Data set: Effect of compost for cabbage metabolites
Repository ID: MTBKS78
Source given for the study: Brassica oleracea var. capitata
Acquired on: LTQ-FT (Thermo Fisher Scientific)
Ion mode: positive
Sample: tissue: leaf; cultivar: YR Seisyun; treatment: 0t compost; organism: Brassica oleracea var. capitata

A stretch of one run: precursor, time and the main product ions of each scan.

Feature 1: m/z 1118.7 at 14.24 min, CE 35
373.2 18
442.1 9
540.5 9
558.0 24
624.9 20
643.1 9
666.0 8
680.4 12
711.0 37
728.1 14
772.7 19
775.4 8
986.3 100
1010.2 6
1074.7 3
1082.5 25
1100.8 8

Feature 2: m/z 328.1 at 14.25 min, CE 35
118.1 35
148.1 16
166.0 100
284.1 5
310.0 8

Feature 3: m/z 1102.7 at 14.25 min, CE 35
339.2 6
372.2 3
485.3 25
486.2 17
487.2 4
535.9 4
607.4 10
608.3 4
647.3 23
648.3 20
665.3 100
666.3 62
746.3 4
874.4 4
891.5 5
892.4 11
971.4 4
1043.5 12
1044.5 15
1074.4 4
1083.7 14
1084.7 28

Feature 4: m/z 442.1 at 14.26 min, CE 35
129.3 55
148.1 60
198.2 62
214.4 41
215.3 33
218.4 45
226.6 30
233.5 35
250.2 40
251.4 37
275.0 79
291.3 68
313.4 100
321.1 33
335.8 37
361.3 52
385.6 35
396.0 70
401.1 62
419.9 50
425.3 52
427.4 44

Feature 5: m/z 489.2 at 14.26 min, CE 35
217.3 3
349.0 5
390.7 5
408.1 8
413.4 55
422.1 14
429.9 6
464.9 4
466.2 6
471.0 100
479.7 50
480.5 28

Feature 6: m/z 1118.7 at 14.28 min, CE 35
474.2 6
558.1 12
625.5 16
637.3 8
643.1 8
757.2 22
772.3 26
914.4 19
920.6 6
986.4 100
1017.6 9
1019.2 9
1100.5 25

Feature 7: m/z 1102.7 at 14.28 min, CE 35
339.2 5
485.2 19
486.2 12
504.3 3
536.2 3
598.3 3
607.3 8
647.2 25
648.3 16
665.3 100
666.4 44
745.1 4
891.4 8
892.4 10
893.4 3
971.7 5
1043.3 11
1044.4 17
1083.6 17
1084.6 31

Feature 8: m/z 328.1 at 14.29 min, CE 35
118.1 35
148.1 17
166.0 100
284.0 17
309.5 6
310.2 15

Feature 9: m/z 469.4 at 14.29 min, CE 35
158.0 19
159.2 42
177.2 26
253.3 38
288.3 39
302.1 20
333.1 34
338.0 30
349.2 29
349.9 37
351.4 50
353.0 25
379.0 45
409.2 24
410.2 36
412.3 84
423.8 32
425.0 55
425.8 18
441.0 45
451.1 100
454.3 50

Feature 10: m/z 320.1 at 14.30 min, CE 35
109.1 5
112.0 3
140.1 9
141.2 38
158.2 44
238.4 6
257.2 4
266.3 4
267.1 9
275.4 5
277.4 3
284.2 15
302.1 100
303.2 23
311.2 5

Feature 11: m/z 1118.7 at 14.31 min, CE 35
344.2 100
500.3 19
607.2 42
610.0 31
649.7 61
962.8 35
986.5 65
1010.3 23
1020.1 10
1090.6 29

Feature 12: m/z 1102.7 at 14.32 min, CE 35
339.3 5
485.3 24
486.3 25
487.4 6
504.1 7
514.4 5
598.4 6
607.3 10
608.3 7
647.3 29
648.3 30
665.2 100
666.2 96
746.4 5
891.4 8
892.3 10
893.4 8
971.5 9
1043.5 7
1044.5 25
1083.6 19
1084.6 50

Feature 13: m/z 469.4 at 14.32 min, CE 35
150.1 14
158.0 27
167.4 10
173.2 21
204.1 21
263.2 15
288.2 17
302.9 35
307.3 20
332.3 27
339.7 13
353.1 16
383.3 24
406.1 11
422.9 17
432.0 44
433.1 30
438.2 21
439.4 21
451.1 93
459.7 24
460.7 100

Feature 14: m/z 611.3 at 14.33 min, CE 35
195.1 15
196.2 5
236.2 7
237.2 4
365.3 6
366.2 12
367.2 4
368.2 6
369.3 10
397.3 43
398.3 93
399.2 23
435.3 4
436.2 7
437.2 14
448.2 42
449.2 100
450.3 25
578.3 29
579.3 14
592.4 3
593.3 4

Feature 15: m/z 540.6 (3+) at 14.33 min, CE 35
216.3 10
295.3 26
300.3 19
364.3 22
379.4 29
385.0 39
394.4 11
397.0 15
409.3 100
425.3 41
456.2 14
476.8 34
497.0 21
512.4 12
513.6 22
523.1 28
574.1 68
611.4 45
653.9 26
728.1 31
736.6 93
1415.4 14

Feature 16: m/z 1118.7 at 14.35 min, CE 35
344.5 42
478.1 100
499.4 68
501.1 71
624.9 76

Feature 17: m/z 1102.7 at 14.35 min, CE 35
339.2 5
340.1 4
485.3 26
486.3 16
487.2 4
504.3 6
607.2 10
608.3 5
647.3 29
648.3 22
665.3 100
666.3 69
712.9 4
891.6 10
892.4 13
893.4 7
970.5 4
989.3 4
1043.4 8
1044.5 23
1083.6 12
1084.6 41

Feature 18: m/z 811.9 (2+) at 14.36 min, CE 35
666.3 14
667.1 4
680.2 44
681.0 21
722.9 12
723.6 5
728.1 6
736.8 100
737.5 39
788.3 19
789.1 12
793.6 9
794.6 4
802.2 7
995.5 3
1065.5 3
1066.5 7
1164.5 8
1165.6 18
1166.6 8
1221.7 4
1222.6 8

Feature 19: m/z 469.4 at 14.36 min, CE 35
148.3 22
182.3 15
191.3 33
240.8 16
279.3 23
284.1 39
301.8 21
323.7 20
337.0 17
352.0 12
353.2 16
366.0 14
371.4 45
388.9 14
404.8 95
420.3 19
423.0 57
427.9 36
445.2 44
448.5 16
451.1 22
452.0 100

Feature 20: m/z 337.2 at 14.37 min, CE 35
158.2 100
207.8 7
291.1 9
294.4 5
295.9 5
299.2 4
319.2 41
320.2 16
322.2 4

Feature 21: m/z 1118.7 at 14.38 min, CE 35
733.4 15
986.6 100
1079.5 11
1080.3 18
1100.6 83
1118.5 65

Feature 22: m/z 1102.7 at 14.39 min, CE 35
339.2 7
391.2 4
485.3 25
486.2 17
487.3 5
504.2 6
607.2 9
608.3 5
647.3 27
648.2 17
665.3 100
666.3 66
745.4 5
891.4 5
892.4 14
893.4 6
971.6 8
989.5 4
1043.3 10
1044.4 14
1083.8 19
1084.7 33

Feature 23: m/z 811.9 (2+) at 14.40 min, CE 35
666.3 11
667.0 4
680.2 48
681.0 21
722.9 13
723.5 4
728.6 4
736.8 100
737.5 53
788.3 15
789.0 14
793.6 11
794.4 4
802.2 11
995.6 4
1065.5 4
1066.5 8
1164.6 8
1165.6 19
1166.5 8
1222.6 9
1223.6 3

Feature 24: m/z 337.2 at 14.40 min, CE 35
157.5 3
158.1 100
277.2 5
280.6 6
290.9 7
318.5 4
319.1 35
320.1 17
328.8 8

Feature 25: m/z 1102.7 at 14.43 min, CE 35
339.3 7
485.2 29
486.2 15
504.4 7
536.1 4
607.3 9
608.4 5
647.3 30
648.3 20
665.3 100
666.3 58
875.3 4
891.6 9
892.5 12
970.4 7
971.5 5
989.3 5
1043.4 16
1044.4 19
1074.6 4
1083.6 17
1084.7 31

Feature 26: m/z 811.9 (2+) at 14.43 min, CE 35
666.2 14
667.1 5
680.3 44
680.9 14
681.5 4
722.9 13
723.6 6
728.6 6
736.8 100
737.5 41
788.5 20
793.7 10
794.5 4
802.3 9
995.4 4
1065.6 4
1066.6 7
1164.5 8
1165.6 17
1166.6 8
1221.8 4
1222.6 7

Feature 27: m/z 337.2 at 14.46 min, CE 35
158.2 100
205.2 6
279.7 4
291.0 12
296.4 3
305.2 5
306.2 3
309.0 4
319.2 31
320.2 7
322.0 5
328.2 4
328.8 6

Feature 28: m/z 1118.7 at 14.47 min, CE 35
1017.7 100

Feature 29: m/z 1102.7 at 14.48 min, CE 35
339.2 8
391.3 5
485.3 24
486.3 19
514.3 6
599.3 5
607.2 8
608.3 11
647.3 30
648.3 28
665.2 100
666.3 83
746.3 7
891.3 5
892.2 12
893.2 7
971.6 8
989.5 5
1043.2 5
1044.4 31
1083.7 12
1084.6 48

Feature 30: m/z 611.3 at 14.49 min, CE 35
195.1 12
196.1 6
236.1 7
237.2 4
365.3 5
366.3 11
367.2 4
368.2 5
369.2 10
397.3 42
398.3 97
399.2 23
436.3 7
437.2 13
448.3 38
449.3 100
450.2 26
577.6 3
578.3 26
579.3 12
592.3 3
593.3 4
